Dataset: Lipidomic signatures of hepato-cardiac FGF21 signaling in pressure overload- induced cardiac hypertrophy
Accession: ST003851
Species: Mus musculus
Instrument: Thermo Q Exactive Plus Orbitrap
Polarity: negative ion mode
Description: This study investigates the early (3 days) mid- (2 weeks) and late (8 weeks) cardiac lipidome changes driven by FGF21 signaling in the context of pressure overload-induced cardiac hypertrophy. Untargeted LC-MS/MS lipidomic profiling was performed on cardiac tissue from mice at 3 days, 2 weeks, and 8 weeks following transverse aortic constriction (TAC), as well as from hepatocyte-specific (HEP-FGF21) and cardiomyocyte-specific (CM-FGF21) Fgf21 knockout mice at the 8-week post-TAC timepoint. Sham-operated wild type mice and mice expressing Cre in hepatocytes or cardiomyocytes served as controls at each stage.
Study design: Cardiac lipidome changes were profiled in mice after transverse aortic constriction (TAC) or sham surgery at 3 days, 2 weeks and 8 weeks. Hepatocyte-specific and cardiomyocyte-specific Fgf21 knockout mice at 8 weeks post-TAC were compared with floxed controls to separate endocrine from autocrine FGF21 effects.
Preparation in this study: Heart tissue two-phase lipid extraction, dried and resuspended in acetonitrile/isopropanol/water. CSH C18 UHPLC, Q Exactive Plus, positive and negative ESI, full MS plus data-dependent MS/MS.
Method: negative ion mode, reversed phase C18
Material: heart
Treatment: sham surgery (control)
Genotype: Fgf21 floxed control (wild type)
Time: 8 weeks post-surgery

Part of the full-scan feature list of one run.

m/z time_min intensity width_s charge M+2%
232.9839 5.32 8.7e4 9 - -
413.0255 5.32 8.6e4 17 - -
289.0116 5.32 8.1e4 18 - -
463.0225 5.32 7.9e4 12 - -
998.4919 5.32 7.7e4 10 - -
219.0044 5.32 6.9e4 74 - -
319.0023 5.33 8.1e4 14 - -
918.5485 5.33 7.8e4 7 - -
744.4985 5.35 1.0e5 9 - -
999.4910 5.35 9.5e4 12 1 -
173.0807 5.35 6.1e4 13 - -
325.1807 5.36 1.4e5 57 - -
381.0198 5.36 6.1e4 26 - -
158.0810 5.38 4.1e5 21 - -
212.9101 5.39 1.3e5 12 - -
815.5621 5.39 9.5e4 14 - -
686.4774 5.39 8.0e4 7 - -
161.8882 5.39 7.7e4 11 - -
183.9161 5.39 6.7e4 4 - -
368.9997 5.39 6.7e4 89 - -
833.5541 5.39 6.1e4 10 - -
204.9886 5.40 8.6e4 70 - -
172.0968 5.42 4.0e5 168 - -
859.5355 5.42 3.0e5 5 1 -
763.5613 5.42 2.9e5 7 1 -
778.5695 5.42 1.9e5 6 1 -
244.8970 5.42 1.4e5 6 - -
258.9008 5.42 1.3e5 8 - -
283.0012 5.42 8.9e4 50 - -
176.9970 5.42 6.0e4 18 - -
246.8236 5.43 3.7e5 6 - -
199.8502 5.43 3.4e5 6 - -
244.8228 5.43 2.7e5 7 - -
240.8249 5.43 2.5e5 7 - -
834.5668 5.43 2.4e5 15 1 17
201.8582 5.43 2.2e5 6 - -
245.8946 5.43 2.1e5 6 - -
242.8232 5.43 1.6e5 6 - -
245.8243 5.43 1.6e5 6 - -
198.8635 5.43 1.1e5 7 - -
219.1133 5.43 1.0e5 89 - -
240.9112 5.43 8.0e4 6 - -
732.5648 5.43 7.7e4 4 - -
892.5470 5.43 7.3e4 6 - -
513.0188 5.43 6.9e4 23 - -
169.0070 5.43 6.0e4 29 - -
336.8562 5.44 1.8e5 8 - -
848.5458 5.44 1.1e5 6 - -
216.8531 5.44 9.7e4 8 - -
848.4275 5.44 8.5e4 4 - -
921.3835 5.44 6.8e4 5 - -
845.4284 5.45 2.8e5 6 1 24
844.5962 5.45 2.7e5 29 - -
776.5243 5.45 1.4e5 6 1 -
279.1716 5.45 9.5e4 68 - -
243.9529 5.45 6.5e4 6 - -
790.5399 5.47 2.8e5 9 1 -
235.1085 5.47 8.5e4 26 - -
228.9053 5.47 7.5e4 26 - -
866.5925 5.47 7.2e4 6 - -
222.9994 5.47 7.0e4 28 - -
297.1465 5.47 6.9e4 48 - -
267.0063 5.47 6.9e4 68 - -
230.9877 5.47 6.7e4 16 - -
639.0656 5.47 6.6e4 11 - -
675.0470 5.47 6.6e4 48 - -
631.0415 5.47 6.3e4 15 - -
839.6193 5.48 1.7e5 29 1 -
212.9973 5.48 8.7e4 22 - -
160.9726 5.48 6.6e4 47 - -
268.9856 5.48 6.1e4 12 - -
746.6103 5.50 1.4e5 21 1 -
333.0184 5.50 9.3e4 17 - -
235.1449 5.50 6.8e4 30 - -
264.9907 5.50 6.4e4 27 - -
395.0152 5.50 6.0e4 36 - -
161.8844 5.51 4.2e5 27 - -
762.6008 5.51 2.1e5 21 1 -
369.0364 5.51 7.8e4 20 - -
541.0505 5.51 7.2e4 8 - -
481.0299 5.51 6.8e4 13 - -
195.0065 5.51 6.7e4 28 - -
643.0409 5.51 6.7e4 15 - -
206.9878 5.51 6.2e4 32 - -
255.0060 5.51 6.2e4 13 - -
766.5410 5.53 2.2e5 8 1 -
843.5519 5.53 1.9e5 9 1 -
940.5385 5.53 1.9e5 8 1 35
974.4920 5.53 1.5e5 9 - -
894.5493 5.53 1.0e5 9 1 -
866.5350 5.53 8.7e4 7 - -
519.0269 5.53 8.5e4 38 - -
156.0654 5.53 7.8e4 30 - -
307.0022 5.53 6.8e4 29 - -
205.0085 5.53 6.2e4 22 - -
975.4911 5.54 2.4e5 8 1 -
355.0203 5.54 1.2e5 25 - -
746.6135 5.54 1.2e5 18 - -
341.8578 5.54 1.0e5 8 - -
383.0156 5.54 9.3e4 88 - -
817.5362 5.54 8.1e4 8 - -
230.9880 5.54 6.8e4 10 - -
537.0179 5.54 6.6e4 16 - -
427.0212 5.54 6.2e4 8 - -
836.5241 5.55 1.2e5 7 1 -
342.8556 5.55 1.1e5 27 - -
845.5990 5.55 9.9e4 29 - -
373.0112 5.55 9.3e4 29 - -
238.9320 5.55 6.9e4 28 - -
308.9981 5.55 6.3e4 18 - -
816.5335 5.56 8.9e4 12 - -
245.0041 5.56 7.3e4 39 - -
281.0055 5.56 7.1e4 24 - -
885.5512 5.57 1.5e5 7 1 -
720.4984 5.57 9.3e4 7 - -
712.4931 5.58 3.7e5 8 1 -
529.0306 5.58 7.5e4 59 - -
321.0180 5.58 6.0e4 25 - -
796.5147 5.59 1.6e5 8 1 -
773.5248 5.59 1.4e5 8 - -
265.0106 5.59 7.4e4 30 - -
353.0049 5.59 6.8e4 8 - -
201.8791 5.61 7.0e4 10 - -
888.5773 5.61 6.4e4 12 - -
201.8582 5.62 2.9e5 12 - -
326.1881 5.62 2.3e5 50 - -
245.8946 5.62 1.9e5 11 - -
243.9058 5.62 1.3e5 11 - -
202.8564 5.62 7.2e4 9 - -
205.8770 5.62 7.2e4 10 - -
808.5148 5.62 6.4e4 13 - -
336.9932 5.62 6.2e4 11 - -
334.8555 5.63 2.2e5 10 - -
248.8257 5.63 2.0e5 12 - -
832.5510 5.63 1.7e5 9 1 -
961.4544 5.63 8.3e4 7 - -
179.8591 5.63 7.3e4 13 - -
161.9124 5.63 6.6e4 11 - -
333.8567 5.65 1.9e5 11 - -
911.4385 5.65 1.3e5 8 1 -
206.8500 5.65 7.1e4 11 - -
862.4341 5.66 8.6e4 7 - -
784.5509 5.66 8.1e4 7 1 -
601.0306 5.68 6.3e4 30 - -
243.8240 5.69 3.6e5 12 - -
336.8563 5.69 3.0e5 11 - -
242.8233 5.69 2.1e5 11 - -
335.8567 5.69 1.3e5 11 - -
304.8660 5.69 8.2e4 9 - -
207.8777 5.69 8.2e4 11 - -
593.0435 5.69 7.4e4 98 - -
183.8551 5.69 6.5e4 11 - -
176.8582 5.69 6.2e4 11 - -
244.8229 5.71 3.6e5 11 - -
240.8250 5.71 3.4e5 11 - -
199.8502 5.71 3.2e5 11 - -
926.5931 5.71 2.8e5 6 1 19
244.8970 5.71 2.7e5 11 - -
822.5305 5.71 2.6e5 8 1 -
245.8243 5.71 2.6e5 10 - -
258.9008 5.71 2.5e5 11 - -
330.8576 5.71 1.7e5 11 - -
183.9162 5.71 1.7e5 6 - -
332.8559 5.71 1.4e5 11 - -
802.5531 5.71 1.2e5 6 - -
198.9034 5.71 1.2e5 10 - -
227.9066 5.71 9.9e4 12 - -
338.8580 5.71 9.5e4 11 - -
204.8781 5.71 8.7e4 10 - -
243.9529 5.71 8.0e4 13 - -
209.8491 5.71 7.1e4 11 - -
359.8461 5.71 6.9e4 11 - -
171.0188 5.71 6.1e4 30 - -
198.8635 5.73 1.3e5 11 - -
216.8532 5.73 8.9e4 12 - -
888.4503 5.73 7.5e4 5 - -
773.5358 5.74 1.1e5 8 - -
820.5511 5.76 3.6e5 6 1 -
902.5932 5.76 3.0e5 8 - -
937.4542 5.76 9.2e4 6 1 -
847.5351 5.77 1.7e5 6 - -
866.5932 5.77 1.6e5 6 1 -
415.0214 5.77 6.8e4 5 - -
999.4916 5.80 2.7e5 19 - -
903.5964 5.80 1.6e5 9 1 -
349.0133 5.80 9.7e4 4 - -
365.0247 5.80 7.5e4 89 - -
198.9409 5.82 4.2e5 42 - -
206.9416 5.82 2.7e5 31 - -
918.5483 5.82 1.5e5 16 - -
162.8872 5.82 7.4e4 34 - -
218.8771 5.83 2.9e5 11 - -
733.5027 5.83 2.3e5 13 - -
998.4915 5.83 1.8e5 17 - -
178.9766 5.83 1.1e5 7 - -
180.9721 5.85 2.4e5 10 - -
180.9883 5.85 8.5e4 111 - -
206.9717 5.87 1.7e5 9 - -
255.2326 5.87 1.5e5 11 - -
230.9311 5.87 1.2e5 24 - -
176.8863 5.88 2.8e5 9 - -
694.4820 5.88 2.1e5 6 - -
175.8875 5.88 2.1e5 11 - -
154.9727 5.88 1.7e5 7 - -
233.9301 5.88 1.3e5 21 - -
234.9291 5.88 1.1e5 26 - -
177.8877 5.88 7.8e4 9 - -
157.8839 5.90 3.7e5 10 - -
178.8871 5.90 3.4e5 9 - -
224.8795 5.90 2.8e5 10 - -
258.0074 5.90 2.1e5 8 - -
712.4932 5.90 1.8e5 8 - -
180.8891 5.90 1.7e5 9 - -
172.8885 5.90 1.5e5 14 - -
214.9930 5.90 1.2e5 12 - -
200.9972 5.90 1.1e5 17 - -
301.0114 5.90 9.6e4 11 - -
835.5706 5.90 8.3e4 15 - -
834.5303 5.92 3.7e5 5 - -
327.2334 5.92 1.3e5 9 - -
371.0151 5.92 8.0e4 58 - -
919.4429 5.94 3.3e5 6 1 -
150.8882 5.94 2.6e5 4 - -
1000.4928 5.94 2.3e5 17 - -
798.5300 5.94 2.0e5 3 - -
161.8882 5.94 1.6e5 13 - -
174.8598 5.94 1.4e5 6 - -
156.9797 5.94 1.2e5 11 - -
159.9775 5.94 1.1e5 4 - -
177.8588 5.96 1.8e5 4 - -
164.8878 5.96 1.8e5 11 - -
709.6469 5.96 1.7e5 32 - -
180.8584 5.96 1.6e5 6 - -
918.4446 5.96 1.5e5 7 - -
800.5245 5.96 1.3e5 5 - -
196.8780 5.96 1.1e5 4 - -
212.9972 5.96 1.1e5 31 - -
291.0076 5.96 1.0e5 10 - -
367.0037 5.96 9.7e4 5 - -
248.9731 5.97 1.7e5 26 - -
178.8577 5.97 1.1e5 4 - -
186.9977 5.97 1.1e5 20 - -
229.0088 5.97 7.6e4 17 - -
236.9298 5.99 1.8e5 35 - -
241.0101 5.99 1.1e5 16 - -
323.0136 5.99 1.0e5 6 - -
219.0044 5.99 7.0e4 10 - -
182.9864 5.99 6.6e4 14 - -
265.0105 5.99 9.1e4 18 - -
1001.4932 5.99 6.7e4 5 - -
483.0088 5.99 6.3e4 19 - -
192.8894 6.00 2.9e5 18 - -
822.5669 6.00 1.5e5 11 1 -
415.0213 6.00 1.0e5 14 - -
583.0396 6.00 9.1e4 14 - -
387.0270 6.00 8.3e4 18 - -
417.0172 6.00 7.7e4 5 - -
429.0369 6.00 7.6e4 18 - -
204.9885 6.00 7.5e4 19 - -
451.0392 6.00 7.5e4 11 - -
533.0425 6.00 6.8e4 18 - -
677.0439 6.00 6.7e4 13 - -
814.5613 6.02 2.9e5 15 - -
790.5221 6.02 1.0e5 8 - -
497.0245 6.02 8.2e4 12 - -
465.0178 6.02 7.9e4 21 - -
235.9304 6.02 7.1e4 11 - -
501.0364 6.02 7.1e4 15 - -
431.0328 6.02 6.4e4 10 - -
235.1084 6.03 9.3e4 14 - -
423.0082 6.03 9.1e4 18 - -
445.0121 6.03 6.4e4 14 - -
623.0342 6.03 6.3e4 10 - -
894.5707 6.04 1.0e5 10 - -
236.9952 6.04 9.9e4 17 - -
174.9549 6.04 9.3e4 20 - -
551.0334 6.04 6.7e4 15 - -
203.9401 6.05 3.0e5 42 - -
200.9392 6.05 2.9e5 13 - -
816.5554 6.05 2.4e5 9 1 25
944.5640 6.05 1.0e5 8 - -
519.0267 6.05 7.4e4 14 - -
483.0454 6.05 6.8e4 10 - -
343.0027 6.05 6.7e4 10 - -
990.5543 6.07 1.7e5 8 1 34
154.9729 6.07 1.3e5 9 - -
601.0307 6.07 6.7e4 17 - -
445.0319 6.07 6.5e4 6 - -
184.8887 6.08 4.3e5 14 - -
1025.5076 6.08 2.1e5 10 1 31
838.5407 6.08 1.7e5 11 - -
866.5480 6.08 1.1e5 9 - -
405.0175 6.08 9.9e4 18 - -
813.5276 6.08 7.8e4 5 - -
238.9319 6.08 7.8e4 11 - -
224.9950 6.08 7.3e4 17 - -
495.0285 6.08 7.1e4 12 - -
308.9979 6.08 6.1e4 17 - -
893.5673 6.10 1.6e5 10 - -
1024.5082 6.10 1.2e5 8 - -
342.8554 6.10 9.5e4 12 - -
341.8576 6.10 7.5e4 12 - -
750.5095 6.11 1.3e5 9 1 -
373.0113 6.11 1.2e5 13 - -
219.1132 6.11 1.0e5 20 - -
230.9879 6.11 7.7e4 9 - -
543.0465 6.11 6.0e4 10 - -
651.0286 6.11 6.0e4 10 - -
173.0807 6.11 6.0e4 17 - -
839.5432 6.12 9.1e4 7 - -
383.0154 6.12 8.5e4 21 - -
511.0396 6.12 7.9e4 16 - -
194.9877 6.12 7.7e4 10 - -
174.8869 6.12 6.3e4 10 - -
321.0179 6.12 6.1e4 12 - -
637.0325 6.12 6.1e4 11 - -
193.9257 6.13 1.1e5 20 - -
875.5647 6.13 8.9e4 16 - -
762.6008 6.14 2.0e5 13 1 -
772.5307 6.14 1.6e5 5 1 -
368.9996 6.14 6.5e4 17 - -
515.0517 6.14 6.2e4 9 - -
843.5932 6.15 3.3e5 13 - -
186.1125 6.15 1.7e5 118 - -
814.5403 6.15 1.7e5 8 1 -
178.8573 6.15 1.4e5 5 - -
839.6195 6.15 1.1e5 12 1 -
253.1193 6.15 6.1e4 17 - -
859.5880 6.16 3.6e5 16 1 24
210.8473 6.16 1.3e5 5 - -
246.9997 6.16 1.0e5 22 - -
233.1543 6.16 7.9e4 22 - -
401.0061 6.16 6.5e4 17 - -
691.0426 6.16 6.0e4 5 - -
242.9056 6.18 1.9e5 6 - -
746.6066 6.18 1.5e5 10 1 -
341.0042 6.18 9.4e4 22 - -
330.8574 6.18 8.4e4 9 - -
333.8565 6.18 8.2e4 7 - -
222.9993 6.18 8.1e4 8 - -
212.8449 6.18 6.7e4 8 - -
338.8579 6.18 6.7e4 6 - -
201.8791 6.18 6.6e4 7 - -
848.5811 6.18 6.5e4 5 - -
190.0864 6.18 6.4e4 12 - -
204.8781 6.18 6.0e4 6 - -
937.4545 6.20 2.4e5 6 1 -
212.8486 6.20 2.3e5 8 - -
246.8236 6.20 2.3e5 8 - -
243.8239 6.20 2.0e5 7 - -
240.8249 6.20 1.8e5 7 - -
179.8590 6.20 1.5e5 9 - -
201.8581 6.20 1.3e5 9 - -
206.8499 6.20 1.2e5 9 - -
242.8232 6.20 1.1e5 6 - -
248.8257 6.20 1.1e5 6 - -
258.9008 6.20 1.1e5 7 - -
199.8501 6.20 9.4e4 6 - -
334.8554 6.20 9.4e4 7 - -
245.8241 6.20 8.9e4 8 - -
211.8492 6.20 8.2e4 7 - -
262.9949 6.20 8.0e4 19 - -
844.5955 6.21 2.3e5 17 1 -
934.4555 6.21 2.3e5 6 1 82
244.8228 6.21 1.6e5 7 - -
336.8562 6.21 1.6e5 7 - -
311.1637 6.21 1.6e5 21 - -
340.2036 6.21 1.4e5 7 - -
182.8555 6.21 1.3e5 10 - -
221.1289 6.21 1.3e5 15 - -
259.0009 6.21 1.2e5 23 - -
207.8777 6.21 1.2e5 7 - -
838.5610 6.21 1.0e5 17 1 -
226.9941 6.21 9.7e4 18 - -
474.2863 6.21 9.5e4 7 - -
279.1715 6.21 9.4e4 19 - -
856.5113 6.21 9.2e4 6 1 -
469.0297 6.21 8.9e4 16 - -
305.0230 6.21 8.8e4 17 - -
710.6506 6.21 8.8e4 18 - -
657.0563 6.21 8.5e4 8 - -
561.0368 6.21 8.5e4 19 - -
479.0338 6.21 8.4e4 19 - -
187.0965 6.21 7.9e4 18 - -
731.6227 6.21 7.7e4 17 - -
356.9994 6.21 7.6e4 12 - -
198.8635 6.21 7.3e4 6 - -
166.0861 6.21 7.2e4 16 - -
643.0406 6.21 6.8e4 16 - -
224.9977 6.21 6.8e4 16 - -
621.0378 6.21 6.8e4 12 - -
205.8770 6.21 6.8e4 7 - -
363.0291 6.21 6.7e4 8 - -
603.0476 6.21 6.5e4 10 - -
591.0280 6.21 6.2e4 8 - -
535.0222 6.21 6.1e4 18 - -
218.1292 6.21 6.0e4 12 - -
810.5664 6.23 4.0e5 7 1 -
176.8582 6.23 1.3e5 6 - -
760.5226 6.23 1.3e5 7 - -
